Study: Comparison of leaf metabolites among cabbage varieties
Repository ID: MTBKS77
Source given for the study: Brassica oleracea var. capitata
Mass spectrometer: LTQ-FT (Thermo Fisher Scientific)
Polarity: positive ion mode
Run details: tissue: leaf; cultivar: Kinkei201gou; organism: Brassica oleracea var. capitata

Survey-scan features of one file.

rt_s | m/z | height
645 | 259.092 | 1.3e4
645 | 381.035 | 1.1e4
645 | 391.284 | 9.9e3
650 | 332.134 | 4.1e4
650 | 171.076 | 2.9e4
650 | 332.126 | 7.4e3
653 | 1146.752 | 2.1e4
653 | 332.131 | 1.2e4
657 | 610.273 | 1.1e4
657 | 224.185 | 9.8e3
661 | 811.901 | 8.0e3
663 | 224.185 | 1.3e4
663 | 198.185 | 8.6e3
665 | 249.206 | 1.7e4
665 | 324.207 | 9.9e3
669 | 166.072 | 9.2e3
671 | 541.280 | 1.2e4
671 | 182.081 | 1.1e4
674 | 324.206 | 9.8e3
674 | 294.264 | 8.3e3
676 | 307.081 | 2.9e4
676 | 307.077 | 1.9e4
676 | 613.134 | 7.4e3
678 | 613.159 | 5.9e4
679 | 1140.654 | 8.2e3
679 | 613.211 | 8.0e3
681 | 377.042 | 3.0e4
681 | 391.284 | 1.2e4
685 | 551.853 | 1.2e4
685 | 382.029 | 1.1e4
692 | 641.269 | 1.0e4
694 | 469.353 | 3.9e4
694 | 236.184 | 2.7e4
694 | 1120.727 | 2.5e4
694 | 381.035 | 1.4e4
694 | 755.062 | 9.7e3
696 | 610.295 | 9.8e3
698 | 540.946 | 3.1e4
698 | 223.108 | 1.5e4
698 | 198.185 | 9.1e3
700 | 380.299 | 1.2e4
703 | 182.081 | 2.3e4
703 | 324.207 | 1.2e4
703 | 834.907 | 8.2e3
704 | 753.066 | 1.8e4
704 | 173.127 | 1.6e4
704 | 132.102 | 1.5e4
704 | 378.043 | 1.0e4
706 | 173.126 | 2.1e4
706 | 319.149 | 1.6e4
706 | 1118.644 | 8.7e3
706 | 223.511 | 7.9e3
708 | 1123.676 | 1.5e4
712 | 380.038 | 1.0e4
717 | 540.611 | 3.3e4
717 | 266.232 | 2.8e4
717 | 1147.754 | 1.4e4
717 | 382.029 | 1.2e4
717 | 751.068 | 8.9e3
719 | 236.184 | 3.3e4
719 | 249.206 | 1.6e4
721 | 381.035 | 2.2e4
723 | 609.270 | 5.1e4
723 | 379.038 | 4.1e4
723 | 174.131 | 2.9e4
725 | 380.300 | 4.0e4
725 | 132.101 | 2.5e4
726 | 132.102 | 6.2e4
726 | 1495.760 | 3.2e4
726 | 132.101 | 3.0e4
728 | 1232.788 | 5.3e4
728 | 610.260 | 2.5e4
728 | 380.022 | 1.4e4
731 | 263.141 | 3.0e4
731 | 811.918 | 2.7e4
731 | 263.137 | 2.5e4
732 | 319.150 | 4.4e4
732 | 223.514 | 1.4e4
734 | 223.106 | 4.7e4
734 | 282.137 | 3.7e4
734 | 182.079 | 3.4e4
734 | 182.080 | 3.2e4
734 | 297.039 | 2.9e4
734 | 266.232 | 2.1e4
734 | 369.126 | 2.1e4
734 | 380.037 | 7.8e3
736 | 610.273 | 1.8e4
739 | 612.207 | 3.8e4
741 | 818.412 | 1.9e4
741 | 1119.644 | 8.3e3
744 | 266.232 | 3.1e4
744 | 381.035 | 1.9e4
746 | 1118.644 | 7.3e3
750 | 338.253 | 2.3e4
750 | 380.039 | 1.2e4
752 | 380.300 | 4.4e4
752 | 1233.793 | 3.4e4
752 | 164.074 | 2.9e4
752 | 382.029 | 1.1e4
753 | 132.102 | 5.7e4
753 | 173.129 | 5.4e4
755 | 223.519 | 1.4e4
758 | 379.038 | 4.2e4
758 | 381.035 | 2.2e4
758 | 380.022 | 1.4e4
758 | 309.997 | 9.3e3
759 | 612.207 | 3.2e4
759 | 753.066 | 1.5e4
761 | 378.039 | 2.5e4
761 | 610.211 | 2.4e4
761 | 198.185 | 1.0e4
761 | 755.062 | 9.6e3
763 | 266.232 | 2.8e4
763 | 206.102 | 1.9e4
763 | 224.185 | 1.2e4
765 | 540.604 | 9.9e3
767 | 308.000 | 7.6e3
769 | 470.356 | 2.0e4
769 | 811.902 | 7.7e3
772 | 540.946 | 2.8e4
772 | 274.006 | 1.2e4
774 | 206.102 | 6.0e4
774 | 206.099 | 1.0e4
774 | 195.087 | 8.7e3
776 | 469.353 | 5.3e4
776 | 342.138 | 1.5e4
776 | 796.271 | 1.2e4
778 | 266.232 | 3.1e4
778 | 551.852 | 1.3e4
780 | 798.288 | 5.1e4
780 | 781.261 | 4.9e4
780 | 249.206 | 1.9e4
780 | 324.207 | 1.2e4
780 | 391.284 | 1.1e4
782 | 540.612 | 3.9e4
785 | 268.061 | 1.0e4
785 | 308.000 | 8.7e3
789 | 538.126 | 1.7e4
792 | 224.011 | 8.3e3
794 | 324.207 | 1.1e4
794 | 274.006 | 9.5e3
796 | 519.181 | 5.1e4
799 | 610.274 | 1.5e4
799 | 391.284 | 9.8e3
801 | 308.269 | 8.9e3
803 | 249.206 | 1.6e4
803 | 834.407 | 8.7e3
803 | 812.419 | 8.4e3
805 | 274.006 | 1.2e4
807 | 470.356 | 2.6e4
807 | 382.029 | 1.1e4
807 | 294.264 | 9.4e3
809 | 269.088 | 1.8e4
809 | 198.185 | 9.2e3
812 | 360.132 | 2.4e4
814 | 508.148 | 2.2e4
814 | 326.142 | 9.6e3
817 | 266.232 | 3.5e4
817 | 540.946 | 3.0e4
817 | 1146.752 | 2.8e4
819 | 224.185 | 1.5e4
821 | 391.284 | 1.0e4
821 | 198.185 | 9.5e3
823 | 360.132 | 4.3e4
826 | 249.206 | 1.5e4
826 | 308.000 | 7.5e3
832 | 328.160 | 5.0e4
832 | 198.185 | 1.0e4
834 | 1147.756 | 2.1e4
834 | 1139.650 | 1.9e4
836 | 508.148 | 1.4e4
839 | 224.185 | 1.4e4
841 | 469.353 | 5.4e4
841 | 811.400 | 1.7e4
841 | 391.284 | 1.1e4
843 | 810.938 | 9.5e3
845 | 294.263 | 1.1e4
845 | 1121.732 | 8.5e3
847 | 267.097 | 2.7e4
847 | 381.035 | 1.6e4
849 | 226.071 | 2.3e4
849 | 310.077 | 9.7e3
852 | 495.113 | 8.9e3
852 | 811.902 | 8.8e3
854 | 235.183 | 2.7e4
854 | 1118.646 | 1.0e4
856 | 337.160 | 2.1e4
856 | 381.035 | 1.7e4
856 | 1148.758 | 8.6e3
858 | 365.191 | 1.2e4
858 | 1495.763 | 9.1e3
860 | 610.274 | 1.3e4
860 | 393.099 | 8.4e3
860 | 379.029 | 8.0e3
860 | 469.348 | 7.7e3
862 | 268.061 | 8.4e3
862 | 274.006 | 8.1e3
866 | 385.106 | 2.4e4
866 | 382.029 | 1.5e4
866 | 224.185 | 1.4e4
